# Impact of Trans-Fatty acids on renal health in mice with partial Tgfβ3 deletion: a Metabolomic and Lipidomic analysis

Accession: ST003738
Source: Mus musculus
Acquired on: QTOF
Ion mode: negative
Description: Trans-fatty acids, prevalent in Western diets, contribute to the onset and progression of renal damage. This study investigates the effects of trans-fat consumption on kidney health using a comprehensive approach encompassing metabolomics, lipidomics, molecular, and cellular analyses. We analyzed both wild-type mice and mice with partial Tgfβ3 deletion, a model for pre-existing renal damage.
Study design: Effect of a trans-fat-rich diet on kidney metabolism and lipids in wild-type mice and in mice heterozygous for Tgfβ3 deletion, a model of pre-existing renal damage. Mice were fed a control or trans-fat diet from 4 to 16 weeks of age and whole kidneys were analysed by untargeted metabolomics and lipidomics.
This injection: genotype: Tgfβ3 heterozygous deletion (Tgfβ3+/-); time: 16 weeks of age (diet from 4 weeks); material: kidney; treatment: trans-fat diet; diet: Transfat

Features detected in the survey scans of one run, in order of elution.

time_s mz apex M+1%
53 329.233 1.4e3 -
53 227.072 1.2e3 -
53 209.086 1.1e3 -
53 310.988 1.1e3 -
53 122.931 9.8e2 -
53 397.024 9.3e2 -
53 132.906 9.3e2 -
53 132.990 9.1e2 -
54 401.018 3.3e3 -
54 136.910 2.7e3 -
54 180.899 1.9e3 -
54 267.967 1.9e3 -
54 402.025 1.9e3 -
54 391.890 1.5e3 -
54 169.087 1.4e3 -
54 293.917 1.2e3 -
54 138.907 1.1e3 -
55 128.959 2.7e3 -
55 391.960 2.5e3 -
55 303.944 2.4e3 -
55 401.919 2.3e3 -
55 227.928 2.2e3 -
55 272.926 2.2e3 -
55 217.899 2.1e3 -
55 290.967 2.1e3 -
55 333.077 2.0e3 -
55 218.982 2.0e3 -
55 183.938 2.0e3 -
55 236.970 1.9e3 -
55 184.949 1.9e3 -
55 228.936 1.7e3 -
55 218.907 1.7e3 -
55 317.925 1.7e3 -
55 219.897 1.6e3 -
55 389.893 1.6e3 -
55 234.976 1.1e3 -
55 531.971 1.1e3 -
55 214.957 1.1e3 -
55 393.958 1.1e3 -
55 269.130 1.0e3 -
55 182.897 1.0e3 -
55 252.922 9.7e2 -
55 413.973 9.4e2 -
55 335.916 9.1e2 -
55 176.950 8.9e2 -
55 198.892 8.8e2 -
56 108.989 2.6e3 -
56 211.001 1.9e3 -
56 236.951 1.4e3 -
56 540.000 1.3e3 -
56 477.067 1.2e3 -
56 94.917 1.2e3 -
56 363.006 9.7e2 -
57 154.975 3.1e3 -
57 90.905 2.2e3 -
57 331.978 1.5e3 -
57 327.033 1.2e3 -
57 100.953 1.0e3 -
57 351.218 9.2e2 -
58 459.005 2.9e3 -
58 166.994 1.9e3 -
58 403.048 1.9e3 -
58 204.984 1.1e3 -
58 285.039 9.9e2 -
59 152.979 2.6e3 -
59 293.987 2.3e3 -
59 235.926 1.8e3 -
59 303.030 1.4e3 -
59 123.005 1.3e3 -
59 255.106 1.2e3 -
59 322.045 1.1e3 -
60 249.979 1.4e3 -
60 221.972 1.1e3 -
60 225.004 9.7e2 -
61 352.856 2.0e3 -
61 431.265 1.6e3 -
61 413.003 1.4e3 -
61 292.983 1.3e3 -
62 221.155 2.5e3 -
62 459.203 2.4e3 26
62 236.105 2.2e3 -
62 529.166 1.5e3 -
62 229.011 1.5e3 -
62 548.090 1.3e3 36
62 503.167 1.1e3 -
62 297.047 9.5e2 -
62 626.106 9.0e2 -
62 255.942 8.8e2 -
63 295.994 1.7e3 -
63 220.147 1.3e3 -
63 195.139 1.2e3 -
64 498.289 3.1e3 31
64 343.249 1.6e3 -
64 331.028 1.2e3 -
64 368.088 8.8e2 -
64 540.055 8.8e2 -
65 193.030 1.2e3 -
65 357.983 1.1e3 -
66 155.989 1.3e3 -
66 114.949 1.1e3 -
66 386.983 9.9e2 -
66 365.164 9.5e2 -
67 243.027 1.6e3 -
67 300.049 1.4e3 -
67 128.932 9.6e2 -
68 211.021 1.9e3 -
68 532.269 1.6e3 -
68 154.991 1.0e3 -
68 102.934 9.6e2 -
69 256.934 1.3e3 -
69 393.114 1.0e3 -
70 309.207 2.7e3 -
71 290.090 1.7e3 -
71 346.056 1.2e3 -
71 516.273 1.1e3 -
72 152.901 2.0e3 -
72 387.287 1.4e3 -
72 254.982 9.7e2 -
73 283.137 2.5e3 26
73 194.923 9.2e2 -
73 540.273 9.1e2 -
75 311.961 8.8e2 -
78 236.953 1.8e3 -
78 335.223 1.2e3 -
79 210.910 9.0e2 -
80 233.154 9.2e2 -
82 163.896 8.9e2 -
83 269.212 1.1e3 -
84 307.159 1.2e3 -
84 209.928 9.8e2 -
85 350.126 1.2e3 -
86 333.136 2.5e3 21
86 315.254 1.7e3 -
86 1186.149 1.6e3 43
88 151.896 2.3e3 -
89 164.929 1.3e3 -
90 241.070 8.8e2 -
92 307.969 8.8e2 -
93 196.893 1.1e3 -
94 323.169 1.5e3 -
94 145.897 9.9e2 -
95 293.212 1.9e3 26
96 377.162 1.3e3 -
96 271.227 9.0e2 -
97 181.064 2.0e3 -
97 239.905 1.5e3 -
98 120.939 9.5e2 -
99 279.164 2.8e3 -
99 235.926 1.5e3 -
100 485.140 1.8e3 34
100 255.233 1.7e3 -
100 492.355 1.5e3 35
100 221.154 1.1e3 -
100 664.067 8.8e2 -
101 248.081 2.3e3 -
101 259.022 1.9e3 -
101 275.169 1.3e3 -
101 250.145 9.5e2 -
101 421.189 9.3e2 -
102 277.185 2.8e3 19
105 319.228 2.3e3 -
105 283.010 9.0e2 -
106 379.156 2.1e3 25
106 197.028 1.9e3 -
107 529.305 2.1e3 30
107 573.331 1.2e3 -
109 262.859 1.2e3 -
111 337.205 1.2e3 -
114 281.249 1.1e3 -
115 172.867 8.8e2 -
116 619.289 1.2e3 48
116 401.975 9.2e2 -
117 459.277 1.2e3 -
118 361.167 1.3e3 -
119 184.003 1.1e3 -
120 352.859 1.8e3 -
121 421.227 2.9e3 27
121 481.258 1.2e3 -
121 283.010 8.9e2 -
122 291.200 2.6e3 24
123 555.273 1.9e3 40
124 450.263 2.9e3 30
124 531.274 2.8e3 31
124 386.237 1.4e3 -
124 170.871 9.1e2 -
124 128.975 9.1e2 -
125 410.237 1.2e3 -
125 657.371 1.1e3 -
126 393.172 3.0e3 24
128 193.030 1.0e3 -
131 299.260 2.4e3 -
131 330.031 2.1e3 -
132 279.233 2.1e3 -
132 235.925 1.2e3 -
133 147.965 2.3e3 -
133 616.298 1.1e3 -
134 656.318 1.4e3 45
134 632.319 1.2e3 -
134 640.298 9.3e2 53
135 362.238 1.8e3 -
